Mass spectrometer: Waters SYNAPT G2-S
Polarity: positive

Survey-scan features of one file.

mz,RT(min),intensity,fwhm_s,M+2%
795.606,9.68,6.8e2,14,-
533.316,9.68,3.7e2,7,-
850.780,9.68,3.3e2,16,-
535.399,9.71,3.5e3,4,-
493.350,9.71,7.8e2,13,-
539.377,9.71,5.5e2,31,-
393.299,9.71,4.9e2,7,-
522.383,9.71,4.9e2,25,-
469.329,9.71,4.4e2,8,-
644.496,9.71,3.7e2,23,-
715.593,9.71,3.6e2,21,-
876.800,9.71,3.6e2,18,-
593.416,9.71,3.5e2,9,-
377.329,9.71,3.3e2,7,-
732.577,9.71,3.2e2,10,-
526.432,9.73,4.8e2,27,-
614.483,9.73,4.7e2,9,-
694.545,9.73,3.1e2,26,-
768.593,9.74,7.1e2,17,-
402.357,9.74,4.8e2,20,-
758.568,9.74,4.1e2,17,-
714.587,9.74,4.0e2,22,-
817.675,9.74,4.0e2,10,-
897.733,9.74,3.2e2,16,-
920.693,9.76,1.4e3,5,-
570.460,9.76,6.7e2,4,-
817.607,9.76,3.5e2,15,-
473.311,9.76,3.2e2,12,-
519.406,9.78,1.0e3,6,-
877.664,9.78,9.9e2,3,-
510.891,9.78,9.4e2,6,-
772.576,9.78,5.1e2,12,-
1020.778,9.78,4.0e2,4,-
694.531,9.78,3.4e2,16,-
832.634,9.79,1.8e3,5,-
688.499,9.79,1.1e3,5,-
645.461,9.79,7.5e2,6,-
788.608,9.81,1.5e3,4,-
684.524,9.81,7.7e2,10,-
728.548,9.81,6.0e2,11,-
495.307,9.81,5.0e2,12,-
388.394,9.81,3.4e2,16,-
744.581,9.83,2.0e3,7,-
795.618,9.83,5.5e2,13,-
215.127,9.83,4.7e2,34,-
577.371,9.83,4.6e2,6,-
790.578,9.83,4.4e2,8,-
729.560,9.83,3.3e2,16,-
677.513,9.83,3.2e2,36,-
700.556,9.85,1.8e3,3,-
593.349,9.85,4.2e2,13,-
723.543,9.85,3.5e2,7,-
577.447,9.85,3.4e2,5,-
656.529,9.86,1.9e3,4,-
556.404,9.86,1.2e3,10,-
794.604,9.86,1.1e3,18,-
693.526,9.86,5.2e2,10,-
1008.794,9.86,4.9e2,12,-
453.437,9.86,4.4e2,7,-
705.544,9.86,3.2e2,15,-
719.514,9.86,3.1e2,15,-
612.504,9.88,1.6e3,3,-
733.508,9.88,4.0e2,16,-
421.351,9.88,3.2e2,26,-
304.300,9.90,6.9e2,57,-
769.590,9.90,5.5e2,28,-
347.314,9.90,4.4e2,8,-
551.339,9.90,4.1e2,19,-
479.333,9.90,3.4e2,18,-
507.365,9.91,7.1e2,3,-
810.758,9.91,3.9e2,8,-
782.587,9.91,3.5e2,17,-
419.373,9.93,2.0e3,5,-
151.097,9.93,5.6e2,6,-
577.432,9.93,3.2e2,19,-
273.168,9.93,3.1e2,40,-
803.543,9.95,5.5e3,4,-
701.526,9.95,4.1e2,44,-
776.543,9.95,4.0e2,5,-
409.271,9.98,5.8e3,7,-
149.023,9.98,1.6e3,4,-
824.769,9.98,6.3e2,13,-
732.516,9.98,6.3e2,18,-
523.470,9.98,4.5e2,15,-
391.342,9.98,4.2e2,8,-
775.625,9.98,3.7e2,8,-
809.741,9.98,3.5e2,13,-
694.546,9.98,3.4e2,21,-
820.736,9.98,3.4e2,11,-
808.744,9.98,3.3e2,10,-
548.424,9.99,1.4e3,7,-
540.446,9.99,9.4e2,9,-
539.913,9.99,6.9e2,7,-
788.590,9.99,4.6e2,7,-
452.395,9.99,3.7e2,10,-
638.490,9.99,3.3e2,10,-
496.419,10.01,5.9e2,8,-
594.370,10.01,4.3e2,37,-
870.651,10.01,4.2e2,45,-
549.413,10.03,1.2e3,12,-
719.523,10.03,7.5e2,11,-
831.681,10.03,7.1e2,15,-
843.683,10.03,7.1e2,13,-
691.487,10.03,6.5e2,9,-
705.506,10.03,6.0e2,40,-
829.663,10.03,5.9e2,18,-
628.497,10.03,5.3e2,8,-
813.598,10.03,5.0e2,18,-
677.470,10.03,4.6e2,5,-
871.722,10.03,4.5e2,7,-
566.385,10.03,4.5e2,15,-
689.531,10.03,4.3e2,10,-
823.316,10.03,4.3e2,10,-
921.730,10.03,4.2e2,8,-
919.719,10.03,3.2e2,19,-
745.548,10.03,3.1e2,16,-
313.185,10.03,3.1e2,28,-
732.579,10.03,3.1e2,9,-
817.667,10.05,7.3e2,16,23
839.291,10.05,6.2e2,4,-
703.543,10.05,6.0e2,13,-
768.586,10.05,5.6e2,14,-
803.654,10.05,5.3e2,8,-
566.389,10.05,4.7e2,24,-
829.727,10.05,4.6e2,5,-
621.359,10.05,4.5e2,16,-
733.535,10.05,4.2e2,20,-
857.693,10.05,4.2e2,38,-
813.638,10.05,4.1e2,11,-
585.477,10.05,4.0e2,4,-
593.416,10.05,3.8e2,15,-
517.340,10.05,3.7e2,12,-
787.594,10.05,3.7e2,5,-
897.731,10.05,3.6e2,16,-
815.707,10.05,3.5e2,34,-
661.499,10.05,3.4e2,10,-
584.475,10.06,5.3e2,14,-
357.217,10.06,4.6e2,16,-
351.141,10.06,3.7e2,36,-
654.523,10.06,3.7e2,6,-
829.675,10.06,3.2e2,10,-
355.287,10.08,4.5e2,8,-
776.624,10.08,3.6e2,54,-
506.317,10.10,7.0e2,38,-
311.295,10.10,6.8e2,6,-
605.401,10.10,6.1e2,5,-
621.377,10.10,5.7e2,9,-
365.137,10.10,5.1e2,48,-
819.615,10.10,3.4e2,26,-
919.696,10.11,4.4e2,11,-
845.683,10.11,3.4e2,6,-
621.364,10.13,4.3e2,37,-
871.715,10.13,3.7e2,25,-
493.350,10.15,1.0e3,22,-
869.700,10.15,5.1e2,38,-
430.241,10.15,5.0e2,15,-
313.275,10.15,4.9e2,31,-
691.496,10.15,4.9e2,8,-
512.416,10.15,4.3e2,39,-
702.537,10.15,3.6e2,13,-
462.290,10.17,5.4e2,98,-
789.638,10.17,4.1e2,43,-
467.456,10.17,3.7e2,13,-
672.530,10.17,3.3e2,21,-
338.341,10.18,2.1e3,3,-
171.150,10.18,6.5e2,25,-
199.181,10.18,4.2e2,51,-
810.762,10.18,3.8e2,9,-
441.292,10.20,6.9e2,6,-
577.337,10.20,5.8e2,11,-
733.517,10.20,5.2e2,7,-
568.934,10.20,5.0e2,8,-
533.305,10.20,4.8e2,8,-
312.362,10.20,3.1e2,15,-
577.446,10.22,2.6e3,8,-
379.193,10.22,4.6e2,8,-
705.512,10.22,4.5e2,8,-
769.547,10.22,3.6e2,5,-
675.517,10.22,3.2e2,13,-
769.597,10.22,3.2e2,29,-
783.601,10.22,3.1e2,9,-
473.399,10.25,2.1e3,6,-
511.355,10.25,1.9e3,8,-
466.534,10.25,8.3e2,5,-
782.717,10.25,6.4e2,17,-
832.689,10.25,5.6e2,30,-
836.769,10.25,5.1e2,63,-
523.475,10.25,5.0e2,7,-
818.603,10.25,4.8e2,39,-
490.425,10.25,4.6e2,6,-
874.783,10.25,4.2e2,28,-
469.328,10.25,4.0e2,21,-
485.302,10.25,3.4e2,27,-
725.518,10.26,1.1e3,3,-
727.544,10.26,4.4e2,22,-
691.491,10.26,3.9e2,17,-
703.507,10.28,1.6e3,4,-
701.438,10.28,8.1e2,3,-
473.311,10.28,3.3e2,6,-
681.493,10.31,2.7e3,4,-
776.536,10.31,5.1e2,26,-
790.590,10.31,3.4e2,14,-
659.480,10.33,3.0e3,4,-
782.596,10.33,6.0e2,63,-
637.467,10.35,4.4e3,4,-
420.345,10.35,1.5e3,3,-
436.317,10.35,9.4e2,3,-
843.678,10.35,6.0e2,7,-
792.676,10.35,3.8e2,4,-
615.454,10.37,5.1e3,4,-
859.607,10.37,1.1e3,15,-
594.451,10.37,5.9e2,5,-
443.303,10.37,5.0e2,7,-
523.340,10.37,4.9e2,9,-
583.399,10.37,3.2e2,9,-
593.441,10.38,5.2e3,4,-
815.653,10.38,4.8e2,41,-
875.587,10.38,3.9e2,8,-
103.956,10.38,3.8e2,50,-
571.428,10.40,4.7e3,3,-
684.203,10.40,2.3e3,11,48
612.556,10.40,1.2e3,5,-
275.165,10.40,4.3e2,11,-
832.681,10.40,3.3e2,10,-
794.718,10.42,4.0e2,18,-
549.414,10.43,5.2e3,4,-
685.197,10.43,1.4e3,6,-
512.379,10.43,5.6e2,25,-
550.343,10.43,5.2e2,13,-
777.549,10.43,4.2e2,14,-
649.406,10.43,4.1e2,6,-
350.254,10.43,4.0e2,21,-
527.402,10.45,3.2e3,4,-
1046.761,10.45,4.7e2,8,-
606.467,10.47,2.5e3,8,-
505.390,10.47,1.9e3,8,-
759.220,10.47,8.2e2,13,-
497.378,10.47,7.3e2,6,-
793.601,10.47,5.0e2,15,-
638.572,10.47,3.3e2,11,-
457.271,10.49,7.8e3,16,12
419.315,10.49,6.0e2,14,-
663.452,10.49,3.4e2,19,-
813.638,10.49,3.2e2,20,-
904.694,10.51,1.8e3,4,-
758.221,10.51,1.0e3,17,-
1002.735,10.51,8.6e2,7,30
824.770,10.51,6.3e2,32,-
776.559,10.51,5.6e2,17,-
733.525,10.51,4.7e2,19,-
745.537,10.51,4.6e2,11,-
504.438,10.51,4.4e2,9,-
537.486,10.51,4.2e2,7,-
761.568,10.51,3.9e2,24,-
806.722,10.51,3.9e2,11,-
883.713,10.51,3.8e2,8,-
838.785,10.51,3.7e2,16,-
902.809,10.51,3.6e2,14,-
775.615,10.51,3.4e2,12,-
872.721,10.51,3.2e2,42,-
958.703,10.53,2.2e3,8,17
860.670,10.53,1.0e3,4,-
822.760,10.53,5.6e2,8,-
808.739,10.53,4.7e2,22,-
819.606,10.53,3.9e2,32,-
726.528,10.53,3.3e2,8,-
533.312,10.55,5.2e2,11,-
1002.720,10.55,4.6e2,10,-
583.406,10.55,3.8e2,71,-
594.456,10.55,3.3e2,7,-
598.630,10.55,3.2e2,35,-
691.484,10.55,3.2e2,8,-
816.643,10.57,2.1e3,4,-
447.403,10.57,1.1e3,5,-
795.607,10.57,3.6e2,14,-
914.679,10.58,3.9e3,8,17
284.331,10.58,7.5e2,8,-
846.703,10.58,3.8e2,46,-
801.636,10.58,3.3e2,27,-
482.405,10.58,3.2e2,31,-
421.351,10.58,3.1e2,22,-
899.786,10.58,3.1e2,8,-
402.361,10.58,3.1e2,9,-
772.614,10.60,1.6e3,4,-
964.764,10.60,5.2e2,9,-
760.221,10.60,4.7e2,23,-
728.587,10.62,1.2e3,3,-
445.266,10.62,6.7e2,16,-
935.604,10.62,5.4e2,9,-
365.136,10.62,5.0e2,41,-
803.659,10.62,4.4e2,5,-
527.246,10.62,3.1e2,8,-
870.652,10.63,6.0e3,9,15
719.525,10.63,7.9e2,21,-
891.583,10.63,7.5e2,6,-
469.327,10.63,3.4e2,21,-
717.506,10.63,3.3e2,17,-
847.554,10.65,1.1e3,8,-
684.563,10.65,1.1e3,4,-
827.708,10.65,4.4e2,37,-
698.592,10.65,4.0e2,17,-
770.559,10.67,4.9e2,10,-
703.553,10.67,4.3e2,5,-
828.645,10.67,3.7e2,6,-
596.509,10.69,1.2e3,5,-
689.484,10.69,5.2e2,11,-
911.656,10.69,4.9e2,4,-
758.228,10.69,4.2e2,8,-
831.579,10.69,3.5e2,9,-
488.394,10.70,7.0e3,4,-
610.184,10.70,3.5e3,9,-
963.713,10.70,2.4e3,3,-
542.564,10.70,7.8e2,4,-
481.472,10.70,5.8e2,6,-
964.770,10.70,5.1e2,9,-
898.769,10.70,4.1e2,13,-
818.610,10.70,4.1e2,16,-
768.705,10.70,3.9e2,45,-
859.712,10.70,3.9e2,44,-
820.652,10.70,3.5e2,64,-
635.488,10.72,2.5e3,10,-
611.185,10.72,2.4e3,8,-
612.182,10.72,1.8e3,8,16
447.404,10.72,6.8e2,7,-
714.585,10.72,5.7e2,15,-
565.566,10.72,5.0e2,13,-
787.549,10.72,4.4e2,9,-
815.661,10.72,4.0e2,7,-
508.454,10.72,3.8e2,4,-
855.683,10.72,3.4e2,22,-
814.589,10.74,4.9e2,9,-
621.355,10.74,3.6e2,9,-
509.459,10.74,3.2e2,6,-
696.648,10.75,1.7e3,10,19
803.529,10.75,1.1e3,10,32
743.525,10.75,1.1e3,10,-
719.517,10.75,8.7e2,17,-
577.335,10.75,6.1e2,16,-
745.534,10.75,6.1e2,8,-
787.558,10.75,5.3e2,10,-
703.543,10.75,5.3e2,14,-
857.701,10.75,4.7e2,30,-
587.550,10.75,4.3e2,14,-
720.538,10.75,3.6e2,8,-
712.606,10.75,3.3e2,20,-
615.386,10.75,3.3e2,11,-
759.501,10.78,1.6e3,9,-
455.311,10.78,9.0e2,13,-
471.287,10.78,8.3e2,18,-
489.289,10.78,7.3e2,12,-
516.426,10.78,6.9e2,12,-
829.661,10.78,6.0e2,7,-
876.801,10.78,5.3e2,8,-
850.781,10.78,5.3e2,20,-
836.774,10.78,5.0e2,15,-
603.526,10.78,4.6e2,12,-
335.126,10.78,4.5e2,7,-
858.704,10.78,4.3e2,33,-
825.768,10.78,4.2e2,9,-
883.715,10.78,4.1e2,17,-
421.350,10.78,4.0e2,9,-
853.726,10.78,3.9e2,24,-
830.676,10.78,3.8e2,14,-
832.682,10.78,3.8e2,9,-
874.789,10.78,3.7e2,24,-
471.322,10.78,3.6e2,10,-
726.529,10.78,3.6e2,10,-
787.619,10.78,3.6e2,11,-
898.738,10.78,3.3e2,10,-
761.576,10.78,3.2e2,10,-
895.716,10.78,3.1e2,19,-
738.572,10.80,7.8e3,10,10
716.479,10.80,8.0e2,10,-
844.686,10.80,4.5e2,35,-
714.595,10.80,3.4e2,13,-
483.219,10.80,3.3e2,56,-
864.668,10.80,3.2e2,10,-
699.501,10.82,1.4e3,9,-
696.654,10.82,1.3e3,4,26
789.638,10.82,4.2e2,23,-
729.560,10.82,3.7e2,10,-
717.565,10.82,3.5e2,43,-
733.536,10.83,7.3e2,21,-
745.541,10.83,6.6e2,8,-
760.501,10.83,6.2e2,12,-
489.284,10.83,5.2e2,14,-
857.692,10.85,5.9e2,12,-
776.550,10.85,5.4e2,17,-
788.577,10.85,4.0e2,15,-
720.529,10.87,3.8e2,6,-
594.365,10.87,3.7e2,6,-
921.737,10.87,3.3e2,36,-
694.546,10.89,4.6e3,8,9
715.475,10.89,2.4e3,8,-
650.520,10.89,1.5e3,6,-
655.475,10.89,1.3e3,11,-
401.237,10.89,9.4e2,68,-
677.439,10.89,8.6e2,4,-
656.496,10.89,7.1e2,6,-
661.464,10.89,6.3e2,6,-
